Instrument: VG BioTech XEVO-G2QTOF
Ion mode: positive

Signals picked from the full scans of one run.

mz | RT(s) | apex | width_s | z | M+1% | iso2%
143.960 | 810 | 6.6e2 | 3 | - | - | -
107.950 | 812 | 4.6e2 | 3 | - | - | -
117.935 | 812 | 6.2e2 | 1 | - | - | -
184.986 | 812 | 4.5e2 | 1 | - | - | -
163.940 | 813 | 7.5e2 | 5 | - | - | -
143.958 | 814 | 5.4e2 | 2 | 1 | 8 | -
136.953 | 815 | 4.1e2 | 1 | - | - | -
184.984 | 816 | 3.9e2 | 1 | - | - | -
159.972 | 816 | 5.7e2 | 1 | - | - | -
143.962 | 817 | 4.3e2 | 1 | - | - | -
117.935 | 817 | 5.1e2 | 4 | - | - | -
142.959 | 817 | 5.7e2 | 4 | - | - | -
97.970 | 817 | 3.8e2 | 1 | - | - | -
142.962 | 818 | 4.4e2 | 5 | - | - | -
136.951 | 818 | 3.8e2 | 1 | - | - | -
163.940 | 819 | 7.8e2 | 3 | - | - | -
145.929 | 819 | 4.4e2 | 10 | - | - | -
97.968 | 820 | 5.0e2 | 4 | - | - | -
145.927 | 820 | 3.9e2 | 1 | - | - | -
142.957 | 820 | 3.5e2 | 1 | - | - | -
159.967 | 820 | 9.0e2 | 22 | - | - | -
146.937 | 820 | 5.7e2 | 3 | - | - | -
142.962 | 821 | 5.9e2 | 2 | - | - | -
184.988 | 821 | 3.4e2 | 1 | - | - | -
184.984 | 821 | 3.8e2 | 3 | - | - | -
163.941 | 822 | 8.6e2 | 4 | - | - | -
143.958 | 822 | 6.7e2 | 8 | - | - | -
142.960 | 823 | 5.8e2 | 1 | - | - | -
159.970 | 823 | 7.1e2 | 2 | 1 | 12 | 17
186.958 | 823 | 9.3e2 | 2 | - | - | -
97.969 | 823 | 3.7e2 | 1 | - | - | -
142.964 | 823 | 3.6e2 | 0 | - | - | -
117.935 | 824 | 3.5e2 | 2 | - | - | -
142.960 | 825 | 5.0e2 | 1 | - | - | -
186.956 | 825 | 8.6e2 | 11 | - | - | -
135.951 | 825 | 3.8e2 | 1 | - | - | -
182.985 | 825 | 1.0e3 | 5 | - | - | -
159.972 | 826 | 7.0e2 | 0 | 1 | 12 | -
128.947 | 826 | 5.5e2 | 1 | - | - | -
130.962 | 827 | 7.9e2 | 1 | - | - | -
142.960 | 827 | 5.2e2 | 5 | - | - | -
145.929 | 828 | 4.4e2 | 4 | - | - | -
182.984 | 828 | 9.0e2 | 7 | - | - | -
97.968 | 831 | 6.3e2 | 4 | - | - | -
143.958 | 831 | 6.8e2 | 4 | - | - | -
97.970 | 831 | 4.2e2 | 1 | - | - | -
163.940 | 831 | 7.6e2 | 10 | - | - | -
136.952 | 831 | 6.0e2 | 22 | - | - | -
184.984 | 831 | 3.7e2 | 2 | - | - | -
143.955 | 832 | 3.3e2 | 1 | - | - | -
159.968 | 832 | 9.3e2 | 7 | - | - | -
128.945 | 832 | 3.5e2 | 1 | - | - | -
146.937 | 833 | 6.3e2 | 6 | 1 | 11 | 6
145.929 | 835 | 4.8e2 | 11 | - | - | -
186.956 | 836 | 7.1e2 | 2 | - | - | -
142.961 | 836 | 4.9e2 | 3 | - | - | -
117.934 | 836 | 6.0e2 | 5 | - | - | -
164.947 | 836 | 3.6e2 | 3 | - | - | -
139.962 | 837 | 6.5e2 | 4 | - | - | -
146.940 | 837 | 3.4e2 | 1 | - | - | -
142.958 | 840 | 5.0e2 | 5 | - | - | -
146.936 | 840 | 6.6e2 | 1 | - | - | -
186.960 | 841 | 5.4e2 | 3 | - | - | -
97.968 | 841 | 4.3e2 | 4 | - | - | -
182.984 | 842 | 7.6e2 | 3 | - | - | -
139.964 | 843 | 4.8e2 | 1 | - | - | -
145.926 | 843 | 4.3e2 | 1 | - | - | -
143.963 | 843 | 3.8e2 | 1 | - | - | -
146.940 | 843 | 4.5e2 | 1 | - | - | -
107.950 | 843 | 4.5e2 | 11 | - | - | -
143.958 | 844 | 6.0e2 | 4 | - | - | -
143.955 | 846 | 5.0e2 | 1 | - | - | -
182.985 | 846 | 8.6e2 | 9 | - | - | -
163.940 | 847 | 8.7e2 | 20 | - | - | -
146.935 | 847 | 4.0e2 | 2 | - | - | -
142.960 | 847 | 5.3e2 | 2 | - | - | -
136.955 | 847 | 3.5e2 | 1 | - | - | -
117.933 | 848 | 5.7e2 | 2 | - | - | -
159.968 | 849 | 6.8e2 | 5 | - | - | -
184.984 | 849 | 3.8e2 | 1 | - | - | -
97.967 | 849 | 3.8e2 | 1 | - | - | -
142.961 | 849 | 3.8e2 | 1 | - | - | -
107.952 | 850 | 4.4e2 | 1 | - | - | -
143.958 | 851 | 5.6e2 | 4 | - | - | -
136.952 | 851 | 4.4e2 | 6 | - | - | -
146.936 | 852 | 4.8e2 | 2 | - | - | -
142.961 | 853 | 5.2e2 | 3 | - | - | -
159.965 | 854 | 5.0e2 | 2 | - | - | -
182.984 | 854 | 8.4e2 | 3 | - | - | -
97.971 | 855 | 3.4e2 | 1 | - | - | -
146.934 | 855 | 3.4e2 | 1 | - | - | -
159.968 | 855 | 6.0e2 | 1 | - | - | -
139.963 | 856 | 3.4e2 | 3 | - | - | -
107.949 | 856 | 3.7e2 | 1 | - | - | -
136.953 | 857 | 3.9e2 | 3 | - | - | -
184.987 | 857 | 4.0e2 | 1 | - | - | -
142.960 | 858 | 4.2e2 | 1 | - | - | -
182.986 | 859 | 5.7e2 | 3 | 1 | 14 | -
145.930 | 859 | 5.6e2 | 2 | - | - | -
136.953 | 860 | 4.3e2 | 1 | - | - | -
139.962 | 860 | 3.3e2 | 2 | - | - | -
182.990 | 861 | 3.4e2 | 1 | - | - | -
159.968 | 861 | 6.2e2 | 6 | - | - | -
117.935 | 861 | 5.6e2 | 2 | - | - | -
142.959 | 861 | 3.9e2 | 1 | - | - | -
182.986 | 862 | 5.6e2 | 3 | - | - | -
159.967 | 863 | 6.4e2 | 2 | - | - | -
117.932 | 863 | 4.2e2 | 2 | - | - | -
97.968 | 863 | 3.8e2 | 1 | - | - | -
184.985 | 863 | 3.6e2 | 1 | - | - | -
107.951 | 863 | 5.0e2 | 3 | - | - | -
159.965 | 865 | 4.7e2 | 1 | - | - | -
146.940 | 865 | 4.3e2 | 1 | - | - | -
186.951 | 865 | 5.5e2 | 1 | - | - | -
182.985 | 865 | 4.8e2 | 3 | - | - | -
145.932 | 866 | 4.2e2 | 2 | - | - | -
136.951 | 867 | 3.4e2 | 1 | - | - | -
184.985 | 867 | 3.4e2 | 2 | - | - | -
182.987 | 867 | 4.8e2 | 2 | - | - | -
107.951 | 867 | 4.5e2 | 3 | - | - | -
159.968 | 868 | 4.7e2 | 2 | - | - | -
182.984 | 868 | 5.4e2 | 1 | - | - | -
159.966 | 869 | 5.8e2 | 2 | - | - | -
97.969 | 870 | 3.9e2 | 1 | - | - | -
113.966 | 871 | 6.0e2 | 1 | - | - | -
139.963 | 871 | 4.2e2 | 3 | - | - | -
142.961 | 871 | 4.4e2 | 0 | - | - | -
182.986 | 872 | 5.0e2 | 4 | - | - | -
145.930 | 872 | 4.2e2 | 4 | - | - | -
107.952 | 873 | 3.7e2 | 4 | - | - | -
143.957 | 874 | 4.0e2 | 3 | - | - | -
107.949 | 874 | 4.9e2 | 1 | - | - | -
143.959 | 874 | 4.6e2 | 5 | - | - | -
182.984 | 874 | 4.9e2 | 4 | 1 | 11 | 26
143.962 | 875 | 5.0e2 | 0 | - | - | -
97.967 | 875 | 3.9e2 | 1 | - | - | -
139.961 | 875 | 3.7e2 | 1 | - | - | -
182.985 | 876 | 5.4e2 | 1 | - | - | -
142.961 | 876 | 4.4e2 | 3 | - | - | -
145.927 | 876 | 3.4e2 | 1 | - | - | -
143.958 | 877 | 5.2e2 | 2 | - | - | -
143.962 | 877 | 4.6e2 | 1 | - | - | -
182.985 | 878 | 3.9e2 | 1 | - | - | -
159.967 | 878 | 6.1e2 | 5 | - | - | -
163.937 | 878 | 3.7e2 | 1 | - | - | -
163.944 | 878 | 5.6e2 | 1 | 1 | 17 | -
117.934 | 878 | 5.7e2 | 7 | - | - | -
182.988 | 879 | 3.9e2 | 1 | - | - | -
143.962 | 879 | 3.4e2 | 1 | - | - | -
145.929 | 880 | 5.1e2 | 3 | - | - | -
113.966 | 881 | 5.2e2 | 1 | - | - | -
159.964 | 883 | 3.7e2 | 2 | - | - | -
97.970 | 884 | 4.0e2 | 1 | - | - | -
145.929 | 884 | 4.9e2 | 2 | - | - | -
117.933 | 885 | 5.0e2 | 2 | - | - | -
107.952 | 885 | 3.9e2 | 2 | - | - | -
182.984 | 886 | 4.6e2 | 4 | - | - | -
163.937 | 886 | 6.1e2 | 1 | - | - | -
182.987 | 887 | 3.4e2 | 1 | - | - | -
107.951 | 888 | 4.7e2 | 3 | - | - | -
145.926 | 888 | 5.4e2 | 1 | - | - | -
117.935 | 888 | 4.4e2 | 1 | - | - | -
182.982 | 889 | 3.5e2 | 1 | 1 | 15 | -
159.961 | 889 | 4.3e2 | 1 | - | - | -
117.936 | 889 | 3.8e2 | 0 | - | - | -
142.961 | 890 | 3.6e2 | 3 | - | - | -
145.930 | 890 | 6.2e2 | 5 | - | - | -
163.941 | 890 | 7.9e2 | 6 | - | - | -
117.934 | 890 | 4.8e2 | 1 | - | - | -
96.962 | 891 | 3.5e2 | 2 | - | - | -
139.962 | 892 | 3.7e2 | 5 | - | - | -
113.966 | 892 | 6.2e2 | 1 | - | - | -
96.961 | 893 | 3.4e2 | 2 | - | - | -
182.982 | 893 | 4.3e2 | 1 | - | - | -
117.935 | 893 | 5.3e2 | 3 | - | - | -
107.950 | 894 | 4.3e2 | 4 | - | - | -
145.930 | 894 | 4.8e2 | 7 | - | - | -
159.970 | 896 | 5.3e2 | 1 | - | - | -
97.969 | 899 | 3.5e2 | 2 | - | - | -
